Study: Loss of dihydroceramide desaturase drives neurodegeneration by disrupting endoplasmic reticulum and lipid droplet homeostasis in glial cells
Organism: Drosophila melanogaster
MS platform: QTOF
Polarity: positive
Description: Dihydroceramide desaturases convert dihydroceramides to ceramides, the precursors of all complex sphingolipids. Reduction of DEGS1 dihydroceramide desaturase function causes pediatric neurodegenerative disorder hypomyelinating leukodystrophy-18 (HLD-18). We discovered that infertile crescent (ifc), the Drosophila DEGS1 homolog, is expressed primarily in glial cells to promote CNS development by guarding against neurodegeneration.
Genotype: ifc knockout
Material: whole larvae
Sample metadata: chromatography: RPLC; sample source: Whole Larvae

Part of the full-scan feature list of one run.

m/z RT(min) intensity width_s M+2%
994.329 22.44 3.2e3 6 90
875.697 22.47 1.4e3 19 -
870.743 22.49 1.5e3 29 -
745.631 22.50 7.2e3 6 16
761.605 22.50 3.2e3 6 -
824.769 22.51 4.1e3 7 -
810.753 22.51 2.9e3 6 -
787.621 22.52 9.6e3 6 25
808.730 22.52 2.5e3 6 -
807.718 22.52 2.4e3 6 -
836.769 22.53 9.6e3 5 19
822.753 22.53 3.5e3 5 -
835.752 22.54 1.5e3 6 -
848.770 22.56 4.1e3 6 -
834.746 22.56 3.0e3 6 -
833.734 22.56 2.9e3 6 -
874.785 22.57 1.8e3 6 -
888.801 22.58 4.6e3 6 23
859.750 22.58 1.6e3 6 -
860.760 22.58 1.5e3 6 -
839.652 22.59 6.5e3 6 26
902.816 22.59 6.0e3 6 28
123.089 22.61 2.4e3 45 -
845.737 22.62 2.8e3 10 -
844.738 22.65 3.6e3 6 -
849.694 22.65 2.8e3 7 -
1129.315 22.71 2.7e3 10 -
1128.315 22.71 2.2e3 10 -
1070.348 22.72 3.7e3 5 -
1068.348 22.73 3.3e3 5 -
754.692 22.75 2.7e3 11 -
781.710 22.76 2.0e3 11 -
759.647 22.76 1.7e3 11 -
896.770 22.77 6.1e3 6 -
901.725 22.78 4.5e3 5 -
785.663 22.78 2.0e3 11 -
780.707 22.79 3.0e3 10 -
897.773 22.80 3.9e3 6 -
917.700 22.80 1.9e3 7 91
980.864 22.80 1.8e3 6 70
82.945 22.80 1.7e3 211 -
898.774 22.82 2.9e3 14 -
903.728 22.82 2.7e3 12 -
496.421 22.82 1.4e3 9 -
904.729 22.85 1.5e3 14 -
806.722 22.87 2.6e3 13 -
811.678 22.87 1.9e3 12 -
700.627 22.89 2.2e3 5 -
705.582 22.89 1.6e3 5 -
789.635 22.94 2.1e3 6 -
851.788 22.95 2.2e3 6 -
835.750 22.95 2.2e3 6 -
815.652 22.95 6.8e3 6 28
773.663 22.95 4.9e3 6 -
838.784 22.95 3.0e3 6 -
836.762 22.95 2.4e3 6 -
864.801 22.96 9.5e3 6 -
852.800 22.96 4.2e3 7 24
1142.366 22.96 3.2e3 5 108
123.088 22.96 2.3e3 9 -
850.785 22.97 3.3e3 6 -
890.817 22.98 9.5e3 5 -
841.668 22.98 7.9e3 6 25
876.801 22.98 3.5e3 6 -
861.766 22.98 2.5e3 6 -
862.777 22.99 2.6e3 6 -
917.835 23.00 2.0e3 8 -
847.755 23.00 9.7e3 6 -
930.847 23.00 4.3e3 7 31
1202.333 23.00 2.5e3 8 103
851.710 23.02 6.0e3 6 21
916.832 23.02 2.8e3 7 -
867.683 23.02 2.7e3 7 -
893.699 23.08 3.1e3 6 -
877.725 23.10 7.4e3 6 -
942.848 23.10 3.1e3 6 -
898.785 23.10 8.7e3 6 -
956.863 23.10 4.6e3 6 -
903.740 23.10 4.4e3 7 -
982.877 23.12 2.8e3 6 -
919.715 23.12 2.0e3 6 -
968.861 23.12 1.9e3 6 -
787.679 23.13 2.9e3 9 -
904.743 23.13 2.9e3 7 -
782.723 23.14 6.4e3 9 20
239.150 23.15 1.4e3 7 -
1217.386 23.17 2.7e3 5 73
1216.385 23.17 2.1e3 5 -
808.738 23.19 5.4e3 10 -
813.694 23.19 3.0e3 9 -
835.756 23.21 2.6e3 11 -
926.801 23.22 2.2e3 11 -
1276.352 23.23 2.1e3 6 -
839.709 23.23 1.7e3 10 -
840.713 23.23 1.7e3 10 -
834.754 23.25 3.8e3 10 -
502.321 23.25 1.3e3 28 -
860.770 23.26 1.5e3 9 -
801.694 23.32 6.0e3 6 -
866.816 23.32 4.5e3 7 -
